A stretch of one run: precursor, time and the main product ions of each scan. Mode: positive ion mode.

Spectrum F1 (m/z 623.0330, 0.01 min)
269.937: 6
287.950: 7
289.944: 8
290.930: 5
331.953: 13
351.962: 11
353.958: 6
393.971: 25
413.976: 16
415.973: 16
455.989: 19
457.982: 8
475.995: 24
477.990: 39
540.006: 100
541.008: 13
558.018: 33
623.033: 86

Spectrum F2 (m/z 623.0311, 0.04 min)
125.992: 4
289.943: 8
290.924: 4
331.952: 13
351.960: 9
393.968: 24
413.978: 14
415.974: 15
455.985: 21
457.985: 7
475.992: 22
477.990: 38
478.986: 6
540.006: 100
541.008: 14
558.018: 35
559.021: 4
623.033: 89

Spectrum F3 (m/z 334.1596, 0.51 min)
105.031: 8
115.042: 10
120.081: 15
128.110: 11
129.098: 8
136.068: 7
148.062: 10
149.063: 18
156.095: 7
157.063: 9
157.135: 11
173.098: 10
173.128: 100
174.132: 9
183.115: 14
185.092: 8
201.123: 23
217.063: 8

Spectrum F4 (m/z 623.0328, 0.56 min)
269.935: 5
289.944: 7
290.927: 5
331.952: 13
351.957: 10
353.952: 6
393.970: 25
395.966: 6
413.977: 16
415.967: 14
455.988: 20
457.979: 6
475.994: 23
477.989: 42
540.007: 100
541.008: 12
558.020: 35
623.031: 94

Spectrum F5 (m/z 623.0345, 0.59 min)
289.939: 7
329.955: 6
331.951: 17
351.959: 8
353.954: 5
373.963: 6
393.971: 25
413.978: 15
415.970: 13
455.986: 18
457.984: 7
475.995: 19
477.990: 37
540.005: 100
541.010: 13
558.016: 29
559.020: 6
623.032: 87

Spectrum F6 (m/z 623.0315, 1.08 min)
289.943: 8
329.965: 5
331.952: 12
351.960: 11
353.952: 5
393.971: 23
395.966: 5
413.977: 16
415.971: 15
455.987: 18
457.983: 7
475.995: 23
477.990: 42
478.980: 5
540.006: 100
541.003: 11
558.017: 34
623.033: 90

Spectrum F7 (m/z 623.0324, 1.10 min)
269.941: 6
289.944: 8
290.930: 5
311.948: 5
331.954: 11
351.957: 9
353.952: 6
393.971: 25
413.978: 13
415.973: 15
455.987: 22
457.986: 6
475.994: 19
477.988: 35
540.006: 100
541.011: 13
558.017: 35
623.031: 87

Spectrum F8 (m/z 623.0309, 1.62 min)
269.938: 6
289.942: 7
290.927: 5
331.952: 11
351.960: 10
353.956: 6
393.970: 22
413.975: 16
415.971: 14
455.985: 22
457.979: 6
475.993: 20
477.987: 39
540.005: 100
541.006: 11
558.015: 33
559.021: 5
623.032: 85

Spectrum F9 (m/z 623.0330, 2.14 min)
269.936: 5
287.949: 5
289.944: 7
331.954: 12
351.954: 10
353.953: 5
393.970: 25
413.975: 17
415.973: 13
455.988: 20
457.983: 6
475.994: 18
477.989: 40
478.990: 6
540.005: 100
541.009: 12
558.018: 33
623.032: 90

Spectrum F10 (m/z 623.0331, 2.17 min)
287.947: 5
289.941: 8
331.953: 10
351.959: 7
353.955: 5
373.965: 6
393.971: 22
413.978: 15
415.973: 15
455.987: 21
457.983: 8
475.996: 20
477.989: 42
478.983: 5
540.005: 100
541.007: 14
558.019: 37
623.032: 86

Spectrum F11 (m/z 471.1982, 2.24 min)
110.074: 25
111.065: 7
114.069: 5
120.072: 9
121.090: 7
166.066: 11
176.082: 21
177.071: 6
187.120: 8
204.072: 6
217.121: 15
221.104: 100
222.107: 16
223.098: 6
231.074: 6
244.123: 6
249.096: 72
250.104: 11

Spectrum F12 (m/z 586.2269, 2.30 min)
110.070: 11
120.081: 9
166.056: 4
176.084: 9
199.112: 5
204.068: 6
221.102: 65
222.100: 5
222.121: 5
229.149: 5
244.161: 6
249.098: 100
250.106: 17
368.154: 4
396.164: 12
397.178: 7
558.025: 11
586.230: 11

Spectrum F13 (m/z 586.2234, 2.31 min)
110.071: 15
120.083: 7
129.101: 4
176.084: 10
204.064: 7
215.142: 7
221.102: 80
222.107: 18
223.097: 6
244.172: 4
249.097: 100
250.094: 14
338.100: 6
368.171: 5
396.170: 12
453.189: 9
558.021: 9
586.224: 11

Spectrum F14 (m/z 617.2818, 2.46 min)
155.081: 48
156.063: 8
159.080: 11
173.096: 10
177.077: 8
229.122: 15
231.061: 30
256.130: 33
274.139: 100
275.142: 11
316.148: 8
337.109: 30
351.959: 10
393.965: 12
455.984: 14
477.985: 27
540.005: 65
558.022: 21

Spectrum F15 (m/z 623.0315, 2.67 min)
331.952: 12
333.949: 5
351.958: 9
353.955: 5
373.967: 5
393.970: 26
413.976: 14
415.973: 12
455.984: 18
457.985: 6
475.992: 24
477.987: 38
478.990: 5
540.006: 100
541.008: 15
558.018: 34
559.012: 5
623.030: 96

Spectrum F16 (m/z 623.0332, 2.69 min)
125.990: 5
289.943: 8
329.959: 5
331.952: 15
351.960: 9
353.955: 5
373.964: 5
393.970: 24
413.977: 14
415.974: 15
455.988: 20
457.981: 7
475.992: 24
477.989: 39
540.007: 100
541.010: 13
558.016: 35
623.032: 85

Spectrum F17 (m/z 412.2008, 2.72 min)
110.073: 16
129.102: 11
166.062: 8
167.094: 21
169.138: 8
173.093: 49
178.066: 11
195.045: 9
195.088: 100
196.089: 11
221.100: 8
229.130: 8
229.155: 8
273.119: 9
308.172: 13
313.130: 9
339.221: 8
362.104: 8

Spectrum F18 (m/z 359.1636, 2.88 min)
110.071: 22
120.082: 11
132.099: 10
141.098: 14
156.077: 15
156.107: 10
163.083: 16
166.057: 12
183.114: 12
194.094: 13
201.124: 100
202.127: 10
212.089: 11
221.101: 48
229.119: 21
239.110: 16
249.098: 34
267.103: 27

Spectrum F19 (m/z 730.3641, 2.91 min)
155.081: 16
185.052: 6
229.114: 7
229.154: 6
231.067: 7
256.128: 32
274.140: 100
275.140: 11
316.154: 7
344.144: 41
345.147: 7
387.161: 5
387.228: 11
412.210: 7
429.236: 19
430.236: 6
457.228: 17
730.354: 28

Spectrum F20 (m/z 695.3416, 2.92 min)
136.075: 11
146.061: 11
171.150: 11
199.148: 20
200.153: 5
229.157: 6
233.129: 4
237.085: 41
238.088: 7
261.126: 5
272.138: 7
272.164: 5
273.152: 5
316.127: 9
334.050: 5
334.138: 100
335.142: 11
497.200: 16

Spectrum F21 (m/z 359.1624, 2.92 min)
105.039: 6
110.069: 22
120.080: 11
129.099: 7
132.102: 7
156.105: 14
163.079: 16
166.064: 13
176.073: 8
183.112: 13
187.110: 7
201.120: 100
202.121: 8
221.105: 12
239.104: 7
247.133: 8
249.096: 28
267.111: 12

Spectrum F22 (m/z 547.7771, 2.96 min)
110.073: 27
155.081: 17
159.077: 14
167.095: 17
187.104: 9
189.070: 8
195.090: 26
203.101: 11
217.080: 10
217.119: 47
256.132: 49
274.140: 100
275.144: 15
337.201: 26
365.187: 21
366.197: 9
478.268: 12
538.228: 9

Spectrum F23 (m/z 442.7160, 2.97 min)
110.074: 26
120.047: 13
120.080: 60
166.085: 41
201.080: 11
201.124: 21
209.106: 21
215.140: 37
221.091: 12
223.151: 14
229.139: 20
251.141: 18
280.142: 100
281.118: 12
281.143: 19
282.102: 14
322.184: 14
393.226: 16

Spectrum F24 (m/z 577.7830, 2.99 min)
110.072: 8
120.079: 6
187.107: 100
188.110: 12
223.154: 5
251.152: 4
252.146: 3
262.133: 4
280.138: 44
281.140: 8
288.152: 5
327.134: 4
365.224: 4
393.220: 16

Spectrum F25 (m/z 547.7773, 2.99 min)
110.071: 24
120.079: 14
155.080: 34
159.077: 16
167.096: 12
168.097: 12
173.092: 12
195.089: 25
217.118: 74
256.129: 63
257.133: 15
274.138: 100
275.138: 15
308.160: 13
337.197: 23
365.194: 27
478.277: 16
481.195: 12

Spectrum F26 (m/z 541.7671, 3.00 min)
120.079: 9
187.107: 100
188.108: 9
192.068: 7
199.107: 4
201.119: 4
209.102: 38
210.103: 5
212.096: 5
215.137: 11
251.151: 7
255.148: 4
288.163: 6
298.137: 4
322.183: 19
323.196: 5
327.124: 8
328.114: 5

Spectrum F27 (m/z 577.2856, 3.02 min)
110.071: 10
120.080: 11
187.107: 100
188.110: 10
223.155: 3
251.150: 4
262.132: 5
280.140: 50
281.142: 6
288.155: 5
327.127: 5
365.225: 5
393.223: 18
394.219: 3

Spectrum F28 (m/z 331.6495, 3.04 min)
103.052: 11
110.039: 3
110.071: 31
111.077: 4
120.049: 7
120.080: 100
121.083: 11
138.066: 3
149.059: 4
162.104: 10
166.061: 18
207.123: 17
235.118: 50
236.121: 8
257.137: 13
281.113: 3
285.131: 6

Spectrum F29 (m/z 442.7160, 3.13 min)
110.071: 44
120.080: 68
166.084: 33
209.106: 26
215.137: 65
223.157: 18
229.154: 13
251.155: 16
262.132: 15
263.106: 11
280.140: 100
281.114: 12
281.144: 20
322.187: 18
327.127: 11
365.227: 11
393.204: 14
393.227: 17

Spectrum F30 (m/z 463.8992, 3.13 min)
110.069: 50
120.081: 49
156.077: 100
169.100: 34
195.082: 17
199.111: 13
201.124: 17
209.110: 12
223.155: 25
255.144: 22
262.128: 14
280.137: 78
281.140: 16
319.097: 13
327.138: 14
365.229: 15
393.214: 29
423.235: 28

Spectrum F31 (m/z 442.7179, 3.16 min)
110.067: 25
120.082: 52
129.103: 32
156.077: 16
157.137: 14
166.086: 12
199.178: 14
209.100: 18
215.137: 100
216.146: 19
223.142: 10
229.152: 38
235.103: 13
262.131: 12
280.140: 48
281.144: 15
365.224: 10
393.227: 25

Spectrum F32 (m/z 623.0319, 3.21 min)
269.937: 5
287.947: 5
289.944: 8
291.937: 5
331.953: 14
351.956: 10
393.970: 25
413.977: 15
415.971: 17
455.985: 19
457.982: 8
475.992: 24
477.990: 47
478.993: 6
540.006: 100
541.009: 11
558.019: 32
623.031: 89

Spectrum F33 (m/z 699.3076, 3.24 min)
110.070: 4
120.080: 8
166.059: 3
176.076: 3
221.103: 38
222.105: 6
247.127: 7
249.098: 100
250.102: 12
320.124: 9
368.172: 6
370.148: 4
396.165: 18
397.164: 5
453.188: 8
568.215: 18
569.216: 5
699.310: 12

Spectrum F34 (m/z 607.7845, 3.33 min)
110.071: 100
120.082: 15
166.065: 12
187.108: 18
213.090: 10
215.131: 10
217.135: 25
229.151: 13
235.126: 13
245.126: 13
263.137: 66
264.120: 9
264.148: 17
371.165: 25
382.176: 12
486.218: 10
600.272: 11
607.779: 15

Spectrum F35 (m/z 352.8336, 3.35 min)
103.056: 19
110.070: 81
120.080: 100
121.079: 13
149.017: 11
162.100: 13
166.058: 17
207.125: 17
213.097: 32
214.094: 9
222.107: 7
225.103: 12
229.122: 9
235.116: 24
241.059: 8
267.112: 7
285.133: 9
300.136: 9

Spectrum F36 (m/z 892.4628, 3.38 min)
199.144: 14
231.100: 9
248.120: 18
256.148: 25
257.148: 10
261.124: 13
284.137: 31
285.146: 9
362.202: 11
385.163: 16
385.192: 17
434.210: 14
447.197: 10
513.246: 19
531.254: 100
532.250: 30
694.313: 26
695.317: 11

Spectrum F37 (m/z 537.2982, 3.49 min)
110.072: 13
120.082: 18
157.135: 7
180.138: 8
195.091: 7
215.143: 15
218.092: 8
229.148: 7
235.112: 12
247.121: 8
256.128: 6
282.136: 6
394.261: 6
412.285: 32
413.235: 11
519.290: 12
520.274: 6
537.299: 100

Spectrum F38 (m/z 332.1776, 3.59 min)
105.036: 11
130.066: 53
132.079: 13
136.076: 60
146.058: 23
149.061: 21
159.092: 41
170.059: 15
171.149: 64
173.091: 16
188.072: 100
197.133: 10
199.121: 11
199.144: 22
200.145: 9
205.100: 11
256.148: 22
302.150: 25

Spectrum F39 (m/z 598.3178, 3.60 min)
136.075: 69
137.076: 8
159.100: 9
171.150: 75
172.152: 15
199.145: 100
200.151: 13
233.133: 9
235.142: 8
256.143: 16
284.137: 14
326.206: 8
362.209: 8
418.724: 8
472.346: 9
499.754: 8
551.301: 24
590.307: 10

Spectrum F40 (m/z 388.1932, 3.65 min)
110.071: 24
120.081: 100
121.085: 9
162.102: 7
166.059: 17
201.119: 7
207.126: 20
235.121: 80
236.111: 7
236.126: 8
247.130: 6
257.133: 20
258.146: 5
263.105: 5
285.132: 15
364.172: 6
382.155: 14
382.185: 11

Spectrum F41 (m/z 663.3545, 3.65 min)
120.085: 16
136.074: 28
171.148: 26
187.082: 8
199.142: 28
215.142: 7
216.145: 8
256.088: 7
256.142: 9
261.131: 9
302.150: 100
303.149: 15
337.087: 8
463.182: 6
465.211: 15
483.213: 7
622.030: 10
663.345: 8

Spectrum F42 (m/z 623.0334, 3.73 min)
125.989: 5
269.936: 5
289.944: 7
331.951: 11
351.961: 9
353.952: 5
393.970: 24
413.976: 15
415.974: 11
455.987: 21
457.984: 7
475.991: 21
477.990: 37
478.987: 6
540.006: 100
541.010: 12
558.018: 36
623.032: 98

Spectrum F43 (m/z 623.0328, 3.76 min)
287.947: 5
289.944: 6
331.954: 9
351.960: 9
353.955: 5
393.969: 20
395.967: 7
413.975: 16
415.973: 11
455.987: 24
457.985: 7
475.994: 25
477.987: 36
478.989: 5
540.006: 89
541.011: 13
558.016: 30
623.033: 100

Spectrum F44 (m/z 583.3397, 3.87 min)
120.078: 12
256.083: 7
284.136: 7
339.112: 7
405.171: 8
437.292: 7
440.280: 6
440.324: 11
456.299: 8
458.223: 7
458.327: 100
459.330: 32
460.338: 9
565.305: 7
580.264: 6
581.264: 6
581.332: 9
583.346: 10

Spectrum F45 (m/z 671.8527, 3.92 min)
125.071: 6
136.074: 68
137.077: 6
171.148: 69
172.155: 7
199.144: 100
200.150: 9
233.127: 10
256.142: 13
261.125: 8
284.140: 14
285.257: 9
317.187: 9
362.208: 8
491.253: 10
491.751: 10
572.785: 9
597.312: 12

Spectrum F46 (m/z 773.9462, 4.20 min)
337.251: 16
338.255: 4
462.266: 100
463.269: 30
464.267: 9
480.276: 45
481.280: 13
482.279: 4
498.287: 28
499.291: 9
516.298: 10
517.303: 3

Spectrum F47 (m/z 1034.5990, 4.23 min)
337.251: 13
338.255: 4
462.266: 100
463.269: 34
464.268: 9
480.276: 51
481.280: 17
482.277: 5
498.287: 34
499.290: 11
500.287: 3
516.297: 12
517.300: 4
1031.594: 7
1032.597: 4

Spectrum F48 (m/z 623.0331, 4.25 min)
289.943: 6
331.954: 12
351.959: 10
353.955: 4
393.970: 22
395.967: 5
413.975: 13
415.971: 12
455.986: 20
457.983: 7
475.993: 22
477.989: 38
478.987: 4
540.005: 93
541.007: 11
558.017: 31
559.023: 5
623.032: 100

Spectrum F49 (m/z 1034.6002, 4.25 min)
337.251: 12
338.254: 4
462.266: 100
463.270: 32
464.268: 10
480.276: 52
481.280: 17
482.276: 5
498.287: 35
499.290: 11
500.288: 3
516.298: 14
517.301: 4
1031.595: 7
1032.598: 5

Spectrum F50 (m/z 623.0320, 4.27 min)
289.941: 6
291.937: 4
331.953: 12
351.960: 8
353.954: 5
393.969: 25
395.964: 5
413.976: 16
415.972: 13
455.986: 20
457.981: 7
475.994: 21
477.989: 36
478.987: 5
540.006: 100
541.008: 11
558.018: 35
623.032: 88

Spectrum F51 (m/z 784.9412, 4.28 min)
319.242: 4
337.249: 18
395.252: 4
413.263: 9
462.265: 96
463.268: 29
464.265: 9
480.277: 43
481.280: 13
498.287: 23
499.286: 7
502.252: 8
516.297: 8
520.272: 22
521.274: 9
538.280: 100
539.283: 28
540.279: 9

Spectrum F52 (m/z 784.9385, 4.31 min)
337.251: 22
338.254: 6
395.259: 5
413.261: 7
462.266: 100
463.267: 32
464.269: 10
480.277: 47
481.283: 13
498.281: 21
502.261: 9
516.303: 8
520.270: 25
521.275: 7
538.165: 6
538.282: 100
539.280: 28
540.288: 11

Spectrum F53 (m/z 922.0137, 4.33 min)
145.079: 1
227.147: 1
228.126: 2
237.095: 1
358.185: 1
462.267: 8
463.273: 2
480.264: 2
502.264: 2
520.269: 2
538.287: 1
554.245: 3
555.259: 2
566.982: 1
677.985: 2
789.907: 1
789.990: 3
922.012: 100

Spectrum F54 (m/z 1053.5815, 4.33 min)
462.267: 21
463.269: 9
480.279: 20
481.276: 9
498.288: 17
499.295: 9
500.282: 4
516.300: 13
517.300: 6
520.264: 8
538.284: 100
539.287: 32
540.287: 8
560.271: 6
1031.585: 8
1032.534: 4
1032.607: 5
1053.568: 15

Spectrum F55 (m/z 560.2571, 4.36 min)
138.141: 3
147.122: 5
147.997: 3
208.063: 4
255.214: 3
337.252: 6
338.261: 3
504.250: 3
506.232: 8
516.194: 3
522.227: 4
524.229: 9
525.251: 4
540.273: 3
554.249: 11
557.237: 4
558.247: 8
560.264: 100

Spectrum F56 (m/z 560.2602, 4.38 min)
126.025: 6
128.022: 4
319.244: 5
331.201: 4
337.255: 5
355.270: 5
506.229: 5
507.239: 4
518.215: 4
522.230: 5
523.249: 5
524.250: 6
525.256: 4
542.268: 4
554.250: 8
557.246: 9
558.250: 10
560.261: 100

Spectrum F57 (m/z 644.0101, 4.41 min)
120.083: 6
147.117: 5
159.095: 6
208.946: 7
213.973: 7
227.148: 5
282.084: 17
310.071: 8
441.124: 6
462.253: 6
552.192: 5
554.148: 10
554.247: 100
555.244: 28
556.196: 7
556.248: 12
572.259: 28
595.250: 5

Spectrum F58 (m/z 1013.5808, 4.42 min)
337.252: 20
442.309: 7
462.260: 100
463.276: 30
464.257: 8
480.277: 60
481.281: 15
482.273: 10
498.205: 7
498.285: 29
499.297: 11
500.287: 9
502.261: 8
516.276: 8
517.301: 7
520.268: 10
538.277: 11
560.262: 9

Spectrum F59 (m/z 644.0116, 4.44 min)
166.036: 5
213.964: 5
255.126: 5
263.125: 7
271.207: 5
282.095: 5
285.256: 6
310.089: 8
329.157: 5
462.273: 9
554.102: 5
554.249: 100
555.192: 12
555.247: 17
571.201: 6
572.252: 19
642.306: 6
644.008: 37

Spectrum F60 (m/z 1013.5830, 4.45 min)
208.066: 10
337.247: 47
338.257: 13
462.265: 100
463.185: 9
463.263: 27
464.259: 12
478.250: 9
480.277: 53
481.286: 33
484.228: 10
497.209: 10
498.288: 36
499.297: 14
502.267: 11
516.302: 10
520.245: 12
538.282: 32

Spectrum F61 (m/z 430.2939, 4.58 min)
145.099: 12
157.101: 10
158.087: 18
159.117: 14
199.153: 14
201.134: 11
209.132: 10
210.132: 9
211.143: 10
227.144: 19
227.179: 8
239.111: 9
253.178: 9
255.212: 10
309.258: 8
337.233: 8
412.277: 15
430.295: 100

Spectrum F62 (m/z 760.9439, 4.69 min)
148.005: 3
184.073: 4
339.271: 4
462.267: 4
464.282: 100
465.282: 35
466.287: 12
482.271: 9
482.296: 10
483.295: 5
486.263: 30
487.274: 7
488.268: 3
504.270: 23
505.273: 7
522.282: 48
523.285: 16

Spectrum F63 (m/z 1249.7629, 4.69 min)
464.280: 100
465.285: 51
466.275: 14
482.175: 6
482.291: 95
483.293: 29
484.289: 7
500.301: 44
501.306: 18
502.300: 7
522.279: 8
981.596: 8
999.608: 61
1000.608: 33
1001.521: 6
1001.607: 22
1002.610: 5
1003.606: 4

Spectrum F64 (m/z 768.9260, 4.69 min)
201.156: 4
208.062: 3
215.175: 3
339.268: 4
464.282: 100
465.282: 28
466.284: 12
482.294: 8
486.263: 11
487.265: 3
502.233: 6
504.283: 13
505.281: 4
522.287: 29
523.284: 10
544.272: 4

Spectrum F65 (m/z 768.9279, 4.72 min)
215.186: 5
288.120: 5
299.159: 5
339.267: 12
464.281: 100
465.284: 35
482.293: 11
483.298: 7
486.269: 12
487.268: 8
502.232: 6
504.274: 17
505.272: 8
522.219: 11
522.280: 33
523.270: 5
538.251: 8
544.261: 6

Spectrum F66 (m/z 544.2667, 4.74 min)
109.103: 5
169.048: 5
187.093: 4
199.142: 4
215.180: 5
221.008: 4
323.280: 4
413.262: 5
413.307: 15
431.292: 4
461.328: 4
502.235: 4
508.237: 4
526.242: 10
541.266: 13
542.189: 4
542.254: 13
544.267: 100

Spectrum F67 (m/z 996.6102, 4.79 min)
339.268: 4
464.281: 100
465.285: 21
466.283: 3
482.292: 15
483.297: 3
500.302: 12

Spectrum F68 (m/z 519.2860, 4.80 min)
126.022: 12
148.003: 69
199.022: 9
208.063: 11
215.179: 12
321.258: 11
337.251: 9
339.262: 22
361.250: 10
397.270: 47
462.267: 10
464.281: 100
465.285: 35
466.275: 11
486.262: 92
487.270: 9
502.234: 16
504.273: 56

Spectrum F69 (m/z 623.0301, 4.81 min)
125.991: 5
269.941: 5
289.941: 7
331.952: 11
333.950: 5
351.961: 10
393.970: 21
413.975: 15
415.973: 15
455.989: 20
457.988: 7
475.992: 22
477.989: 36
478.987: 5
540.008: 100
541.007: 13
558.017: 35
623.034: 88

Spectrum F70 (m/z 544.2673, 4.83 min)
104.109: 4
120.068: 2
120.081: 3
184.073: 7
201.166: 2
253.163: 5
269.219: 3
281.217: 3
339.250: 3
493.292: 3
520.236: 3
522.258: 2
524.253: 4
526.213: 3
526.271: 6
539.258: 3
542.253: 5
544.265: 100

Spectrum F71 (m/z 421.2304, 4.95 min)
133.101: 7
141.088: 18
145.100: 6
146.979: 73
147.121: 6
167.049: 6
187.148: 6
193.086: 6
203.005: 8
203.043: 21
221.009: 6
221.056: 78
241.184: 7
313.198: 6
321.144: 100
322.153: 13
331.221: 8
421.225: 91

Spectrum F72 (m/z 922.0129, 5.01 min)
413.294: 2
414.301: 6
415.308: 5
417.285: 3
417.320: 2
421.229: 3
472.198: 2
472.296: 24
473.293: 5
473.328: 3
474.308: 3
476.332: 2
489.318: 7
490.329: 3
677.964: 2
677.999: 3
789.987: 3
922.017: 100

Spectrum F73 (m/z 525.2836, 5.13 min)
104.102: 20
125.000: 12
135.116: 7
147.993: 9
184.073: 37
185.083: 10
211.146: 7
225.168: 8
258.117: 8
280.267: 9
427.314: 100
428.322: 35
429.330: 5
445.319: 20
446.324: 7
486.243: 9
487.268: 7
506.367: 6

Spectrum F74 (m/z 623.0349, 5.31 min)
289.939: 6
291.943: 6
311.947: 5
331.954: 16
351.961: 9
393.969: 22
395.967: 6
413.972: 13
415.966: 14
455.989: 19
457.987: 6
475.993: 21
477.990: 39
540.006: 100
541.011: 13
558.020: 33
559.013: 5
623.033: 94

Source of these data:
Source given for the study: animalia
Instrument: maXis
Preparation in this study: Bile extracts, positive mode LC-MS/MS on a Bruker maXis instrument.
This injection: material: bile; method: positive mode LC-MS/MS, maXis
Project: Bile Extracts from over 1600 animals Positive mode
